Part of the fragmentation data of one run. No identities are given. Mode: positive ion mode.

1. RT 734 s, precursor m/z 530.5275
strong (>30%): 530.5261
medium (5-30%): 114.1299 133.0852 185.0431 186.9869 224.9769 225.0186 249.2252 303.1204 308.2989 313.1622 445.1979 491.2805 527.4742

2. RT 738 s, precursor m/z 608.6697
strong (>30%): 282.3126
medium (5-30%): 123.1211 132.1034 268.2961 283.3189 284.3169 301.1408 323.1784 454.4940 492.5537 520.5761 521.5809 606.4390 608.6637

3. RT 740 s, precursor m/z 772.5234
strong (>30%): 184.0726 772.5196
medium (5-30%): 145.9978 147.0082 161.0182 164.0087 185.0968 222.1352 314.3164 584.5283 631.4991 632.5186 769.5021 769.5685

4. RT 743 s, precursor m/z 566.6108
strong (>30%): 282.3134
medium (5-30%): 144.1211 226.2500 226.9427 240.2663 254.2793 268.3002 269.1418 283.3160 448.4875 510.5615 520.5794 521.5793 566.6176

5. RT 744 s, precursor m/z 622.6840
strong (>30%): 134.9674 254.2831 282.3128 464.5151 494.5812 508.5439 510.5713 620.4429 622.6884
medium (5-30%): 115.1235 123.0944 330.1186 520.5789 521.5809

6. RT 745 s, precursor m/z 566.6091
strong (>30%): 282.3147 283.3168 510.5603 520.5841
medium (5-30%): 237.1067 240.2658 254.2796 255.2883 268.2989 284.3225 324.3622 492.5479 511.5593 521.5844

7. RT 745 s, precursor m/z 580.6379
strong (>30%): 254.2825 255.2860 282.3147
medium (5-30%): 81.8765 193.0062 226.2518 240.2851 268.2967 283.3193 295.1687 492.5495 493.5517 510.5553 580.6385

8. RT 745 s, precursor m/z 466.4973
strong (>30%): 466.4958
medium (5-30%): 214.2149 228.1003 242.2504 244.2556 333.1924
weak (<5%): 97.1018 121.0610 166.0821 242.2890 277.1413 279.1685 297.1288 312.1079

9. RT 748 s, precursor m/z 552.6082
strong (>30%): 254.2824 282.3144 550.6277
medium (5-30%): 226.2515 240.2699 255.2854 268.2950 283.3156 464.5152 492.5421 496.5397 508.5435 509.5507 520.5780

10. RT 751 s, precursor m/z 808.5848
strong (>30%): 184.0711 625.5214 749.5107 808.5901
medium (5-30%): 117.0898 146.9821 207.9970 463.3599 603.5278 626.5215 670.6216 740.6357 742.5844 750.5137

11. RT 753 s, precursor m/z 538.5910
strong (>30%): 254.2816 282.3133 482.5236 538.5917
medium (5-30%): 193.0335 223.0993 255.2837 268.3024 283.3169 324.3635 492.5506 493.5541 536.3265 536.5825

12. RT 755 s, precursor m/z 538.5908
strong (>30%): 254.2817 255.2810 282.3125 536.5727 538.5924
medium (5-30%): 235.1238 282.1431 283.3168 311.3421 464.5218 482.5276 492.5509 493.5580 506.5702

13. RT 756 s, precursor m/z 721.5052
strong (>30%): 184.0702 361.2695 666.4782
medium (5-30%): 107.0838 120.9660 157.0993 164.0096 261.2596 279.2643 542.4964 561.5179 578.5100 681.4782 718.8188

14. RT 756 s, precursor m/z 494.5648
strong (>30%): 494.5640
medium (5-30%): 152.1007 162.9943 225.1615 240.2697 254.2806 255.2859 268.2977 282.3134 335.1432 450.4935 464.5138 478.5330 492.5398

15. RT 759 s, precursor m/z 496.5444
strong (>30%): 254.2836 494.5634 496.5439
medium (5-30%): 72.0205 163.1061 199.7804 226.2481 240.2655 255.1151 270.3116 282.3119 325.1700 478.5298 494.2943

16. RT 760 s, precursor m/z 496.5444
strong (>30%): 494.5655 496.5435
medium (5-30%): 158.9644 163.0756 226.2536 240.2649 254.2817 268.2983 269.3035 272.2962 296.3291 339.1875 452.2083 478.5330

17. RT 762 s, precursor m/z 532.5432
strong (>30%): 532.5418
medium (5-30%): 116.0832 124.0889 136.0063 181.0897 207.0633 209.0042 241.0498 247.0896 247.2053 249.1122 289.1718 485.4146 530.5184

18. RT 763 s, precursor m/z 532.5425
strong (>30%): 532.5447
medium (5-30%): 121.0653 124.0876 147.0760 162.9893 193.0103 199.1011 207.0975 245.1095 305.1343 368.1219 393.3052 504.1716 530.5195

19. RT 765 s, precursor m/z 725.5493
strong (>30%): 164.0072 184.0757 339.2855 361.2734 362.2713 364.2615 666.4814 725.5536
medium (5-30%): 120.9657 203.1773 265.2526 279.2678 682.4827 685.4376

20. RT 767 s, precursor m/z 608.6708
strong (>30%): 282.3142 520.5840
medium (5-30%): 159.9632 270.3131 277.1452 283.3133 296.3309 352.3859 422.4653 492.5457 494.5688 521.5834 554.5798 608.6723

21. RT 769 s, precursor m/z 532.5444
strong (>30%): 532.5425
medium (5-30%): 102.1262 109.0739 161.0236 163.0960 166.1025 173.0939 197.0756 237.1065 251.0139 255.1182 266.1859 325.1573 467.3043

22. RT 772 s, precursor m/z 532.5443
strong (>30%): 532.5438
medium (5-30%): 133.0760 158.9669 181.1110 193.0778 253.1377 268.2980 284.2911 291.1457 313.1726 486.6870 502.3031 530.3926 530.4683

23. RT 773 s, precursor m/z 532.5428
strong (>30%): 532.5444
medium (5-30%): 124.0953 158.9641 207.1114 226.0898 231.1691 240.2599 247.2485 284.2941 301.1469 375.2913 403.2812 485.3978 505.9798

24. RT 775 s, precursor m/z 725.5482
strong (>30%): 164.0054 339.2877 361.2722 362.2713 364.2548 666.4852 667.4832 681.4713 685.4362 725.5510
medium (5-30%): 120.9671 365.2595 561.5110 686.4326

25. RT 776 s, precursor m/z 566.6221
strong (>30%): 282.3130 283.3140 510.5621 511.5679
medium (5-30%): 184.0706 223.1004 240.2659 254.2804 268.2948 366.4146 512.5651 520.5803 521.5820 566.6190

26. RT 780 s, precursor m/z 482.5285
strong (>30%): 482.5283
medium (5-30%): 226.2537 230.2478 254.2821 255.2858 258.2762 268.2965 282.3092 286.3086 464.5161 465.5179 466.5302 480.5122
weak (<5%): 167.1876

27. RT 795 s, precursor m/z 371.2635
strong (>30%): 104.1084 124.0866 135.1149 162.9456 180.9562 184.0712 240.0299 248.1447 264.2681 268.2626 313.1778 362.2574 362.7602 371.2599

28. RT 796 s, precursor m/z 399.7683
strong (>30%): 184.0716 313.2023 321.2088 331.2122 337.2007 339.2176 357.2396
medium (5-30%): 163.0123 295.1875 319.1902 322.2125 340.2186 348.2395 357.7474

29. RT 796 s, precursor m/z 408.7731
strong (>30%): 184.0713 214.9149 264.2630 295.1909 313.2025 331.2133 337.2056 339.2192 362.2563 371.2621
medium (5-30%): 125.0005 321.2069 371.7718 389.2857

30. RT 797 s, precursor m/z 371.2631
strong (>30%): 124.0880 162.9467 180.9561 258.0385 264.2662 362.2566 362.7556 371.2626
medium (5-30%): 184.0717 198.9694 216.9778 248.1450 313.1769 317.9882

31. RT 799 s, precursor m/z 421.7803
strong (>30%): 184.0735 321.2055 331.2107 335.1605 337.1822 339.2201 355.1898 356.1992 357.1949 357.2299 371.2611
medium (5-30%): 322.2086 341.2334 375.2145

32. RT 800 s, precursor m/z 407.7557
strong (>30%): 184.0739 264.2685 311.1816 313.2043 331.2149 335.1691 337.1809 355.1905
medium (5-30%): 163.0116 330.0381 332.2297 338.1828 339.2163 347.1809

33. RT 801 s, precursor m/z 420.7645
strong (>30%): 184.0687 255.9978 313.1999 321.2066 335.1641 336.1605 339.2172 340.2182 355.1917 371.2612
medium (5-30%): 318.3644 331.2123 337.1808 338.1979

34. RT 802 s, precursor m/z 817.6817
strong (>30%): 184.0722
medium (5-30%): 97.9869 161.1090 168.0766 179.0329 185.0763 186.1015 204.0869 292.1001 311.9983 366.1342 605.5485 622.0341 817.6857

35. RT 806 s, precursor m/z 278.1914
strong (>30%): 149.0213 234.1261 249.1503
medium (5-30%): 110.9771 154.0777 158.0856 158.9282 164.9768 178.0819 186.1234 205.0995 206.0713 207.1056 274.9046

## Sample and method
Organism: Homo sapiens
Acquired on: maXis
Preparation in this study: Sputum metabolites extracted with ethyl acetate and methanol; LC-MS/MS on a maXis qTOF; molecular networking in GNPS.
Sample: clinical group: cystic fibrosis; material: sputum
Study: Rapid Response CF94
Tags: Cystic Fibrosis
